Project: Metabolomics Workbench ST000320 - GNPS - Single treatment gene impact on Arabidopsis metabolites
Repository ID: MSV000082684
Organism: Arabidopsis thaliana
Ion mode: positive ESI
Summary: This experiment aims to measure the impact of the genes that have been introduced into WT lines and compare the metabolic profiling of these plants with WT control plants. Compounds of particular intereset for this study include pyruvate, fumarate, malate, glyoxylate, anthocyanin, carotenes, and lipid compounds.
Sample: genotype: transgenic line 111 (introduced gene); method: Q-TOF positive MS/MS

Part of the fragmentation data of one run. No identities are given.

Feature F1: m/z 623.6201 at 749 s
major, 20-100%: 59.063 / 95.055 / 533.207
minor, 0-20%: 95.094 / 200.222 / 200.254 / 203.043 / 223.080 / 239.942 / 273.157 / 322.304 / 333.059 / 333.675 / 336.334 / 399.862 / 414.476 / 477.152 / 513.529 / 521.277 / 522.391 / 562.061 / 599.509

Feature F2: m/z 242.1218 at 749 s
major, 20-100%: 106.065
minor, 0-20%: 68.956 / 70.043 / 133.992 / 137.093 / 145.139 / 154.025 / 154.882 / 156.940 / 178.070 / 184.233 / 196.077 / 214.099 / 242.123

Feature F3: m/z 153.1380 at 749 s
major, 20-100%: 96.069 / 109.072 / 124.093
minor, 0-20%: 42.032 / 46.948 / 75.009 / 81.050 / 83.062 / 83.078 / 95.061 / 96.097 / 96.127 / 107.080 / 107.103 / 151.067 / 153.137

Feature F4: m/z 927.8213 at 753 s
major, 20-100%: 107.086 / 121.055 / 123.042 / 261.232 / 394.794 / 418.199 / 507.437 / 599.504 / 600.498 / 601.566 / 627.529 / 629.544 / 630.558 / 631.570 / 632.556 / 807.994 / 927.816
minor, 0-20%: 293.296 / 504.386 / 601.505 / 628.513 / 628.549

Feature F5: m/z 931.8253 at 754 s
major, 20-100%: 45.043 / 100.891 / 135.114 / 150.139 / 258.037 / 263.243 / 264.233 / 599.679 / 602.524 / 603.532 / 604.539 / 621.492 / 629.554 / 631.572 / 632.566 / 632.639 / 633.577 / 634.558 / 826.269 / 875.893
minor, 0-20%: 601.523 / 635.578

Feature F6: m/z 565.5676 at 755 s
major, 20-100%: 282.277 / 299.306 / 309.329 / 310.311 / 327.339
minor, 0-20%: 44.049 / 94.951 / 107.960 / 128.159 / 223.062 / 273.232 / 281.288 / 299.370 / 311.300 / 321.088 / 334.261 / 429.936 / 442.086 / 491.779 / 497.939 / 556.757 / 565.564

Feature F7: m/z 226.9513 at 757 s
major, 20-100%: 90.976 / 106.062
minor, 0-20%: 44.062 / 88.894 / 91.006 / 91.066 / 106.097 / 119.851 / 141.133 / 168.971 / 175.917

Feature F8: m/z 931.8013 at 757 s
major, 20-100%: 56.906 / 208.150 / 282.274 / 344.181 / 473.712 / 557.638 / 575.482 / 599.974 / 602.517 / 603.532 / 625.968 / 629.541 / 631.563 / 631.641 / 632.556 / 634.027 / 634.374 / 634.578 / 684.984 / 691.069 / 753.418 / 845.763

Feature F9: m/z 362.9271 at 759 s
major, 20-100%: 90.978 / 149.001
minor, 0-20%: 82.062 / 83.903 / 87.019 / 109.064 / 127.030 / 133.992 / 140.154 / 149.033 / 189.835 / 197.992 / 214.108 / 252.047 / 284.289 / 303.207 / 303.274 / 322.036 / 338.055 / 347.025

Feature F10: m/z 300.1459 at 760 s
major, 20-100%: 106.064 / 300.145
minor, 0-20%: 41.041 / 85.101 / 101.920 / 126.042 / 127.951 / 175.218 / 178.817 / 178.914 / 208.054 / 236.077 / 236.202 / 252.083 / 256.106 / 282.131 / 282.160 / 287.985

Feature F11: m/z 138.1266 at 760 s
major, 20-100%: 44.047 / 57.919 / 69.069 / 79.056 / 83.063 / 90.019 / 97.099 / 105.074

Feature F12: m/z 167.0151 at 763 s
major, 20-100%: 84.961
minor, 0-20%: 41.037 / 59.061 / 70.068 / 70.094 / 78.093 / 85.043 / 85.112 / 89.948 / 96.069 / 122.024 / 125.076 / 125.111 / 148.886 / 154.155

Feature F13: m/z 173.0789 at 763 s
major, 20-100%: 129.041 / 145.074
minor, 0-20%: 50.897 / 111.040

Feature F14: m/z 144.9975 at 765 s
major, 20-100%: 62.929 / 62.957
minor, 0-20%: 40.966 / 55.051 / 127.978

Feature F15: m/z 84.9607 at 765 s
major, 20-100%: 40.969 / 40.989
minor, 0-20%: 69.928

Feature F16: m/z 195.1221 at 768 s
major, 20-100%: 109.090 / 116.965 / 122.026
minor, 0-20%: 43.065 / 43.947 / 56.996 / 127.984 / 136.063

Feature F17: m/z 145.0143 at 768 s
major, 20-100%: 62.931
minor, 0-20%: 40.975 / 42.046 / 52.005 / 62.968 / 62.986 / 103.955 / 105.884 / 115.156 / 138.134 / 140.086

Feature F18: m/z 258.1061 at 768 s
major, 20-100%: 84.969 / 95.062 / 106.067
minor, 0-20%: 49.009 / 55.968 / 64.020 / 98.889 / 121.999 / 187.862 / 214.160

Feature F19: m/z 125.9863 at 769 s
major, 20-100%: 40.971
minor, 0-20%: 41.131 / 44.962 / 62.272 / 63.380 / 102.657 / 115.600

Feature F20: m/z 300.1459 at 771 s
major, 20-100%: 106.060 / 147.125 / 216.122 / 282.123
minor, 0-20%: 111.913 / 113.094 / 189.969 / 235.766 / 273.080 / 275.790 / 279.726

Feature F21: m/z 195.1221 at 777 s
major, 20-100%: 43.058 / 92.055 / 108.077 / 116.968 / 136.042
minor, 0-20%: 49.915 / 108.135 / 109.069 / 110.980 / 111.137 / 183.883

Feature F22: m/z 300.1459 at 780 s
major, 20-100%: 45.034 / 48.009 / 106.066 / 106.101 / 149.043 / 154.952 / 300.150
minor, 0-20%: 121.897 / 149.077 / 155.132 / 204.972 / 227.986 / 239.994 / 260.760 / 265.072 / 273.907 / 286.201 / 296.287

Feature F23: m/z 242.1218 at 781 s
major, 20-100%: 44.967 / 57.027 / 66.916 / 90.871 / 94.990 / 106.063 / 108.088 / 125.887 / 134.071 / 156.035 / 182.057 / 201.084 / 212.851

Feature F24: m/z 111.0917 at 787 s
major, 20-100%: 56.048 / 67.027 / 67.050 / 81.042 / 93.052 / 94.045 / 95.058 / 96.068 / 96.095 / 111.094
minor, 0-20%: 52.051 / 79.076 / 83.069 / 97.079

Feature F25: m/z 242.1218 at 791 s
major, 20-100%: 94.062 / 97.969 / 106.058 / 134.041 / 134.060 / 184.098 / 196.090 / 242.121
minor, 0-20%: 93.034 / 106.091 / 154.103 / 184.226 / 187.797 / 194.765 / 211.069 / 233.921

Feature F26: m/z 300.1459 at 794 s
major, 20-100%: 91.050 / 96.925 / 106.065 / 254.106
minor, 0-20%: 198.175 / 199.053 / 200.198 / 216.968 / 243.812 / 244.762 / 275.707 / 282.170 / 291.931 / 293.989

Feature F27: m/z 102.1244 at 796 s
major, 20-100%: 41.036 / 43.057
minor, 0-20%: 40.059 / 43.088 / 49.259 / 52.500

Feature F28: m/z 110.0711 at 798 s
major, 20-100%: 40.030 / 69.043 / 70.957 / 82.906 / 93.062 / 93.079

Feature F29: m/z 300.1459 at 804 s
major, 20-100%: 106.063 / 300.149
minor, 0-20%: 58.959 / 80.043 / 88.096 / 92.964 / 106.138 / 147.828 / 165.035 / 183.082 / 198.931 / 253.781 / 253.815 / 254.087 / 256.243 / 274.081 / 280.929

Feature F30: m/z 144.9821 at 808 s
major, 20-100%: 62.930
minor, 0-20%: 44.009 / 44.970 / 62.958 / 62.995 / 83.068 / 103.959 / 104.934 / 126.862

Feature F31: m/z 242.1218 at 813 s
major, 20-100%: 106.059 / 196.083
minor, 0-20%: 59.023 / 72.894 / 103.901 / 135.051 / 155.985 / 179.929 / 194.093

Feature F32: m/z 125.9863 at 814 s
major, 20-100%: 40.973 / 84.959 / 84.985 / 105.907
minor, 0-20%: 55.968 / 58.036 / 63.979 / 66.887 / 67.891 / 118.122

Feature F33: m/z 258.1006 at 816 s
major, 20-100%: 43.018 / 241.107
minor, 0-20%: 44.020 / 146.103 / 159.906 / 206.125 / 220.085 / 236.732 / 240.076 / 240.156 / 253.923

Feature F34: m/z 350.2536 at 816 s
major, 20-100%: 89.038 / 115.094 / 291.120
minor, 0-20%: 63.919 / 75.947 / 76.964 / 78.016 / 87.058 / 105.117 / 127.971 / 191.870 / 220.818 / 248.017 / 248.144 / 285.725

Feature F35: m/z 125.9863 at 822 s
major, 20-100%: 84.962
minor, 0-20%: 40.967 / 55.950 / 58.066

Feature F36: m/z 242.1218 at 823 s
major, 20-100%: 84.043 / 106.063 / 242.119
minor, 0-20%: 84.082 / 84.942 / 115.984 / 150.043 / 157.949 / 159.056 / 178.083 / 180.079 / 214.077 / 228.792

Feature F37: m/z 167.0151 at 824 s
major, 20-100%: 41.044 / 84.961 / 122.094
minor, 0-20%: 40.972 / 40.982 / 59.060 / 91.940 / 125.900 / 129.862

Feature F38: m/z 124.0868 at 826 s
major, 20-100%: 42.038 / 105.872 / 124.084
minor, 0-20%: 46.964 / 58.089 / 67.940 / 83.058 / 92.986

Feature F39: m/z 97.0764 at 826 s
major, 20-100%: 52.837 / 52.950 / 56.049 / 56.242 / 56.359 / 66.798 / 91.832 / 97.078

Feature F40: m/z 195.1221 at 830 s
major, 20-100%: 45.036 / 111.919 / 123.112 / 139.031
minor, 0-20%: 45.057 / 52.956 / 72.947 / 142.850 / 160.158 / 190.243

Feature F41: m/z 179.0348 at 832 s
major, 20-100%: 103.953 / 120.978
minor, 0-20%: 62.930 / 91.003 / 110.846 / 121.042 / 127.977 / 136.108 / 169.150 / 172.847 / 177.138

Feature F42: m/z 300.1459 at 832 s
major, 20-100%: 93.057 / 106.065 / 147.035 / 147.139 / 165.036 / 177.074 / 207.111 / 210.186 / 210.217 / 300.147
minor, 0-20%: 69.923 / 80.951 / 100.965 / 135.171 / 162.800 / 173.852 / 191.071 / 193.037 / 207.180 / 240.057 / 242.296

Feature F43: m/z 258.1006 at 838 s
major, 20-100%: 45.036 / 106.068 / 119.088 / 157.964 / 158.019 / 158.136 / 222.074 / 236.785
minor, 0-20%: 43.986 / 71.090 / 129.084 / 216.153 / 250.020

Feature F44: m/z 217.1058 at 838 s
major, 20-100%: 59.068 / 107.066 / 107.095 / 114.044
minor, 0-20%: 89.035 / 107.128 / 108.972 / 189.115 / 208.968

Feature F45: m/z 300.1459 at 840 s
major, 20-100%: 45.036 / 106.063 / 108.087 / 125.875 / 228.108
minor, 0-20%: 47.965 / 89.058 / 92.911 / 106.138 / 115.947 / 120.834 / 155.862 / 185.998 / 277.028 / 291.756

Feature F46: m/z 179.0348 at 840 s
major, 20-100%: 62.929 / 120.988 / 122.102 / 122.152 / 146.116 / 160.962
minor, 0-20%: 62.951 / 121.941 / 141.987 / 146.138 / 153.976 / 160.996 / 167.125 / 169.212
